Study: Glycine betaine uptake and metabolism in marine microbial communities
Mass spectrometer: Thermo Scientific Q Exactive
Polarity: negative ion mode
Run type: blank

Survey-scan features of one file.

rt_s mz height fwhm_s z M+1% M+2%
927 123.0554 6.3e5 12 - - -
927 108.0193 5.5e5 8 - - -
927 177.0776 5.2e5 11 - - -
927 149.0460 5.2e5 9 - - -
927 121.0397 5.1e5 8 - - -
927 175.0619 5.1e5 17 - - -
927 138.0664 5.0e5 9 - - -
927 162.0666 4.9e5 10 - - -
927 147.0668 4.5e5 29 - - -
927 93.0083 4.4e5 18 - - -
927 125.0347 4.1e5 10 - - -
927 186.0781 4.0e5 35 - - -
927 65.9972 3.7e5 12 - - -
927 202.0732 3.7e5 10 - - -
927 172.0624 3.7e5 9 - - -
927 134.0715 3.5e5 10 - - -
927 99.0189 3.5e5 19 - - -
927 166.0616 3.5e5 9 - - -
927 116.0244 3.3e5 11 - - -
927 76.0028 3.3e5 8 - - -
927 187.0620 3.3e5 11 - - -
927 119.0241 3.1e5 10 - - -
927 216.0888 3.1e5 8 - - -
927 198.0782 3.1e5 7 - - -
927 111.0189 2.9e5 16 - - -
927 160.0622 2.9e5 8 - - -
927 161.0460 2.8e5 8 - - -
927 173.0826 2.8e5 12 - - -
927 164.0458 2.6e5 9 - - -
927 190.0731 2.4e5 20 - - -
927 135.0667 2.4e5 7 - - -
927 94.0035 2.3e5 7 - - -
927 96.0556 2.3e5 17 - - -
927 96.0080 2.2e5 23 - - -
927 98.0348 2.2e5 8 - - -
927 113.0346 2.0e5 8 - - -
927 179.0569 2.0e5 8 - - -
927 161.0825 1.9e5 8 - - -
927 84.0192 1.9e5 16 - - -
927 72.0079 1.8e5 64 - - -
927 138.0299 1.8e5 8 - - -
927 156.0560 1.8e5 9 - - -
927 94.0287 1.8e5 10 - - -
927 191.0933 1.8e5 8 - - -
927 150.0302 1.7e5 8 - - -
927 100.0029 1.6e5 20 - - -
927 164.0823 1.5e5 9 - - -
927 123.0190 1.5e5 15 - - -
927 203.0935 1.4e5 20 - - -
927 94.9920 1.1e5 13 - - -
929 97.0396 4.1e5 10 - - -
929 140.0457 2.5e5 8 - - -
929 152.0458 2.3e5 8 - - -
930 82.0399 7.0e5 17 - - -
930 81.0446 6.5e5 26 - - -
930 111.0553 5.2e5 11 - - -
930 86.0236 4.7e5 17 - - -
930 129.0911 1.2e5 23 - - -
931 60.9734 2.0e5 15 - - -
931 265.9101 1.4e5 8 - - -
932 60.9801 6.7e5 4 - - -
932 61.0039 4.5e5 6 - - -
932 248.9223 1.4e5 8 - - -
933 60.9577 2.0e5 9 - - -
933 123.9011 1.7e5 24 - - -
933 72.9920 1.5e5 14 - - -
934 118.0401 5.8e5 5 - - -
935 60.8697 7.4e5 9 - - -
935 137.0348 3.0e5 14 - - -
935 112.9846 1.1e5 5 - - -
936 216.0890 1.5e5 19 - - -
936 141.0005 1.1e5 10 - - -
937 230.9672 7.8e4 9 - - -
939 135.9442 1.9e5 28 - - -
940 256.9112 1.6e5 8 - - -
941 117.0185 1.6e5 23 - - -
941 101.0234 1.3e5 22 - - -
942 190.9745 1.9e5 41 - - -
942 322.9189 1.3e5 7 - - -
942 80.0106 1.2e5 43 - - -
943 66.0086 5.2e5 8 - - -
943 90.0086 3.7e5 12 - - -
943 93.0083 2.9e5 6 - - -
943 187.0621 2.6e5 8 - - -
943 146.0352 2.2e5 9 - - -
943 100.0393 1.9e5 8 - - -
943 119.0241 1.4e5 6 - - -
943 164.0823 1.4e5 7 - - -
943 184.0623 1.3e5 11 - - -
945 107.0240 4.7e5 7 - - -
945 148.9611 3.5e5 93 - - -
945 177.0776 2.5e5 10 - - -
945 161.0461 1.8e5 14 - - -
945 339.9047 1.6e5 67 - - -
945 108.0386 1.6e5 9 - - -
945 166.0616 1.5e5 6 - - -
946 116.0244 1.3e5 5 - - -
947 105.9348 1.5e5 29 - - -
947 89.0232 9.6e4 12 - - -
947 209.0089 4.8e5 10 - - -
947 165.0186 2.6e5 15 - - -
947 253.9025 9.3e4 7 - - -
948 256.9468 1.3e5 33 - - -
949 304.9206 1.4e5 25 - - -
951 61.0270 3.3e5 15 - - -
952 60.9792 2.2e5 17 - - -
952 256.9112 1.8e5 7 - - -
952 133.9842 1.0e5 8 - - -
953 60.9787 2.5e5 12 - - -
953 107.0372 1.2e5 11 - - -
955 60.8697 7.6e5 15 - - -
956 61.0044 1.8e5 12 - - -
956 198.9556 1.1e5 17 - - -
956 94.9919 8.7e4 10 - - -
959 120.0557 7.1e5 11 - - -
959 121.0509 7.1e5 10 - - -
959 131.0354 7.0e5 4 - - -
959 122.0349 7.0e5 5 - - -
959 157.0512 5.6e5 11 - - -
959 105.0447 5.3e5 6 - - -
959 118.0400 5.3e5 5 - - -
959 189.0776 4.0e5 18 - - -
959 119.0241 2.5e5 5 - - -
959 160.0509 2.3e5 32 - - -
959 146.0351 2.0e5 8 - - -
959 166.0616 2.0e5 8 - - -
959 125.0347 1.8e5 24 - - -
959 191.0936 1.8e5 7 - - -
959 63.9995 1.5e5 18 - - -
960 188.9539 1.3e5 20 - - -
960 153.4365 8.9e4 6 - - -
961 60.8696 6.1e5 7 - - -
961 61.0269 2.8e5 10 - - -
961 227.9470 2.0e5 35 - - -
961 112.9981 1.4e5 9 - - -
961 101.0233 1.0e5 8 - - -
962 102.0549 9.1e4 9 - - -
963 184.0622 1.7e5 9 - - -
963 119.0605 9.9e4 11 - - -
963 239.9235 8.8e4 9 - - -
963 112.9362 1.7e5 9 - - -
963 96.0080 9.8e4 5 - - -
964 171.0669 7.4e5 6 - - -
964 159.0669 5.9e5 5 - - -
964 133.0510 5.8e5 16 - - -
964 175.0620 5.7e5 4 - - -
964 162.0666 4.9e5 5 - - -
964 177.0777 4.7e5 6 - - -
964 186.0781 4.6e5 11 - - -
964 111.0554 4.0e5 5 - - -
964 121.0397 3.5e5 6 - - -
964 198.0781 3.2e5 10 - - -
964 161.0461 2.9e5 11 - - -
964 173.0826 2.8e5 13 - - -
964 173.0462 2.4e5 13 - - -
964 216.0889 2.3e5 15 - - -
964 172.0622 2.3e5 16 - - -
964 190.0730 2.2e5 8 - - -
964 111.0189 1.8e5 10 - - -
964 96.0557 1.8e5 8 - - -
964 164.0458 1.7e5 14 - - -
964 178.0616 1.3e5 12 - - -
964 115.0391 1.2e5 9 - - -
965 248.9225 1.6e5 34 - - -
966 114.9352 1.5e5 29 - - -
967 60.9746 1.6e5 15 - - -
967 123.0189 1.4e5 11 - - -
967 61.0090 1.4e5 8 - - -
967 239.9491 8.7e4 10 - - -
968 60.9568 3.3e5 53 - - -
969 304.9207 1.6e5 9 - - -
970 132.9834 4.0e5 22 - - -
970 238.9487 2.9e5 205 - - -
972 60.8696 6.1e5 8 - - -
972 61.9984 2.1e5 18 - - -
972 171.1384 1.3e5 38 - - -
972 117.0183 1.2e5 35 - - -
972 214.9336 1.1e5 21 - - -
973 256.9469 1.5e5 22 - - -
975 60.8697 6.9e5 8 - - -
975 60.9785 1.9e5 28 - - -
975 157.0117 9.7e4 9 - - -
978 105.9348 1.8e5 18 - - -
978 94.9920 1.6e5 54 - - -
979 61.0270 2.9e5 26 - - -
980 133.9842 1.5e5 112 - - -
980 203.9287 1.7e5 20 - - -
980 245.9141 1.2e5 11 - - -
980 253.9030 1.1e5 9 - - -
981 123.9011 1.7e5 31 - - -
982 265.9105 1.6e5 40 - - -
983 80.0106 1.5e5 30 - - -
983 338.8967 1.0e5 11 - - -
983 141.0007 1.0e5 20 - - -
984 90.0086 2.5e5 14 - - -
985 72.0079 1.8e5 7 - - -
986 60.8696 6.9e5 8 - - -
986 257.9215 1.4e5 12 - - -
986 228.9322 8.7e4 10 - - -
988 107.0240 3.1e5 7 - - -
988 166.0536 1.2e5 29 - - -
988 100.0393 1.2e5 20 - - -
988 112.9982 9.5e4 9 - - -
989 163.0618 7.6e5 5 - - -
989 136.0507 6.7e5 7 - - -
989 131.0354 6.5e5 8 - - -
989 134.0351 6.0e5 5 - - -
989 122.0350 5.7e5 8 - - -
989 171.0669 5.4e5 4 - - -
989 150.0666 5.2e5 5 - - -
989 118.0401 5.1e5 9 - - -
989 105.0447 4.9e5 8 - - -
989 82.0287 4.7e5 5 - - -
989 133.0511 4.4e5 5 - - -
989 175.0620 4.1e5 4 - - -
989 137.0348 2.8e5 6 - - -
989 149.0461 2.5e5 6 - - -
989 187.0620 2.2e5 4 - - -
989 173.0462 1.9e5 7 - - -
989 146.0352 1.6e5 7 - - -
989 166.0617 1.4e5 8 - - -
990 227.9453 1.7e5 9 - - -
991 117.0188 9.0e4 11 - - -
992 61.0097 1.3e5 10 - - -
993 73.0283 1.7e5 27 - - -
995 107.0241 2.6e5 4 - - -
995 198.9558 9.7e4 18 - - -
996 60.8695 6.9e5 7 - - -
996 61.0166 5.9e5 6 - - -
996 133.0398 1.9e5 29 - - -
996 188.0572 1.0e5 10 - - -
997 146.0716 2.0e5 8 - - -
997 190.9745 1.9e5 33 - - -
997 139.0504 1.2e5 5 - - -
997 191.0937 1.1e5 6 - - -
997 203.0932 9.8e4 8 - - -
997 277.9180 9.7e4 7 - - -
998 60.9827 6.0e5 9 - - -
998 253.9029 1.4e5 13 - - -
999 150.0665 6.7e5 7 - - -
999 82.0399 5.3e5 14 - - -
999 171.0670 5.1e5 8 - - -
999 65.9973 4.0e5 6 - - -
999 108.0193 3.7e5 8 - - -
999 202.0732 2.7e5 8 - - -
999 125.0347 2.6e5 8 - - -
999 140.0456 2.3e5 10 - - -
999 84.0192 2.2e5 9 - - -
999 164.0459 2.0e5 10 - - -
999 227.9455 1.8e5 34 - - -
999 150.0301 1.6e5 6 - - -
999 108.0556 1.6e5 7 - - -
999 165.0777 1.6e5 7 - - -
999 96.0080 1.6e5 13 - - -
999 114.9352 1.6e5 94 - - -
999 161.0827 1.4e5 8 - - -
999 134.0715 1.4e5 6 - - -
999 216.0889 1.4e5 7 - - -
999 127.0503 1.3e5 8 - - -
999 174.0779 1.2e5 8 - - -
999 94.0287 1.1e5 10 - - -
999 98.0348 1.0e5 11 - - -
999 138.0188 9.1e4 7 - - -
1000 120.0557 6.4e5 36 - - -
1000 184.0623 1.6e5 32 - - -
1000 72.0080 1.5e5 18 - - -
1000 102.0549 9.4e4 9 - - -
1003 215.0740 2.4e5 59 - - -
1003 244.9039 1.1e5 10 - - -
1004 66.0086 4.7e5 14 - - -
1004 134.0715 1.4e5 7 - - -
1006 60.8695 6.0e5 4 - - -
1006 162.9593 9.3e4 14 - - -
1006 185.0825 9.2e4 10 - - -
1007 171.1384 1.2e5 11 - - -
1008 60.9569 2.4e5 7 - - -
1009 130.0401 7.2e5 15 - - -
1009 90.0086 3.8e5 10 - - -
1009 133.0398 3.0e5 17 - - -
1009 173.0826 2.9e5 23 - - -
1009 201.0779 2.3e5 20 - - -
1009 135.0555 2.0e5 21 - - -
1009 119.0605 1.6e5 21 - - -
1009 210.0784 1.5e5 27 - - -
1010 105.9348 1.0e5 6 - - -
1012 166.0537 1.3e5 26 - - -
1013 200.0574 1.0e5 6 - - -
1014 118.0401 5.5e5 14 - - -
1014 157.0512 5.2e5 17 - - -
1014 183.0671 1.4e5 21 - - -
1014 94.0287 1.4e5 19 - - -
1014 213.0877 1.2e5 15 - - -
1014 339.9046 1.2e5 8 - - -
1015 123.9011 1.2e5 28 - - -
1015 101.0233 1.1e5 11 - - -
1016 61.0031 6.5e5 7 - - -
1016 165.0774 1.0e5 8 - - -
1017 134.0351 6.6e5 15 - - -
1017 81.0446 5.8e5 8 - - -
1017 138.0664 4.0e5 9 - - -
1017 125.0346 3.9e5 5 - - -
1017 111.0553 3.7e5 9 - - -
1017 97.0396 3.4e5 8 - - -
1017 111.0189 2.4e5 17 - - -
1017 152.0457 2.2e5 15 - - -
1017 113.0346 1.8e5 13 - - -
1017 100.0393 1.7e5 30 - - -
1017 133.0592 1.2e5 13 - - -
1017 164.0823 1.1e5 17 - - -
1017 214.9336 9.1e4 21 - - -
1018 163.0618 7.6e5 19 - - -
1018 86.0236 3.9e5 13 - - -
1018 205.0728 1.1e5 8 - - -
1018 138.0188 9.8e4 10 - - -
1018 166.0616 1.7e5 15 - - -
1019 96.9687 1.8e5 45 - - -
1020 107.0240 6.0e5 7 - - -
1020 95.0240 5.6e5 9 - - -
1020 110.0349 4.5e5 10 - - -
1020 93.0083 4.4e5 11 - - -
1020 99.0189 3.8e5 9 - - -
1020 69.0082 3.0e5 6 - - -
1020 116.0244 3.0e5 11 - - -
1020 216.0890 2.3e5 20 - - -
1020 228.0892 2.2e5 17 - - -
1020 164.0459 2.2e5 13 - - -
1020 146.0351 2.2e5 26 - - -
1020 84.0192 2.1e5 7 - - -
1020 138.0300 1.8e5 12 - - -
1020 140.0456 1.5e5 13 - - -
1020 120.0193 1.5e5 20 - - -
1020 96.0080 1.4e5 26 - - -
1020 213.0884 1.2e5 12 - - -
1020 200.0937 1.1e5 9 - - -
1020 142.0403 8.6e4 7 - - -
1021 227.9481 1.7e5 8 - - -
1023 60.8696 5.7e5 5 - - -
1023 225.0892 1.3e5 16 - - -
1023 274.9093 1.3e5 8 - - -
1023 322.9188 9.4e4 15 - - -
1025 245.9140 1.3e5 13 - - -
1025 222.9147 1.2e5 11 - - -
1026 60.8696 6.9e5 7 - - -
1026 90.0087 5.6e5 5 - - -
1026 185.0827 1.8e5 7 - - -
1026 134.0714 1.3e5 9 - - -
1030 61.9981 1.8e5 6 - - -
1032 165.0777 1.3e5 10 - - -
1032 101.0234 9.6e4 5 - - -
1033 61.0174 5.7e5 5 - - -
1034 175.0619 5.9e5 5 - - -
1034 90.0086 3.8e5 5 - - -
1034 172.0623 3.8e5 6 - - -
1034 187.0621 3.5e5 9 - - -
1034 198.0782 3.4e5 14 - - -
1034 190.0732 2.6e5 7 - - -
1034 184.0624 1.9e5 8 - - -
1034 227.9481 1.9e5 24 - - -
1034 183.0671 1.9e5 5 - - -
1034 119.0241 1.6e5 16 - - -
1034 107.0372 1.5e5 7 - - -
1034 225.0894 1.4e5 8 - - -
1034 150.0302 1.4e5 21 - - -
1034 161.0827 1.4e5 8 - - -
1036 61.0042 3.1e5 9 - - -
1036 249.9704 1.3e5 38 - - -
1036 94.0287 1.0e5 6 - - -
1037 322.9188 1.0e5 9 - - -
1038 232.9241 1.0e5 6 - - -
1039 66.0086 7.3e5 6 - - -
1039 111.0553 4.0e5 8 - - -
1039 65.9973 2.3e5 22 - - -
1039 164.0459 1.8e5 9 - - -
1039 69.0083 1.8e5 8 - - -
1039 134.0715 1.7e5 13 - - -
1039 73.0283 1.6e5 29 - - -
1039 140.0457 1.5e5 9 - - -
1039 72.9919 1.0e5 9 - - -
1040 60.8697 6.3e5 5 - - -
1040 84.0079 2.0e5 9 - - -
1041 256.9468 1.5e5 53 - - -
1042 174.0668 1.4e5 9 - - -
1042 214.9335 1.3e5 12 - - -
1043 214.0804 2.1e5 23 - - -
1043 203.9285 1.1e5 9 - - -
1043 285.9068 1.1e5 8 - - -
1044 61.0270 2.7e5 22 - - -
1046 60.9795 2.0e5 8 - - -
1047 138.0188 1.1e5 25 - - -
1049 76.9688 9.5e4 15 - - -
1051 248.9226 1.5e5 16 - - -
1052 120.0557 7.4e5 5 - - -
1052 108.0192 6.4e5 4 - - -
1052 159.0669 6.2e5 4 - - -
1052 157.0512 6.2e5 4 - - -
1052 175.0619 6.2e5 4 - - -
1052 107.0240 5.7e5 4 - - -
1052 95.0240 5.5e5 4 - - -
1052 147.0668 5.5e5 4 - - -
1052 124.0507 5.4e5 4 - - -
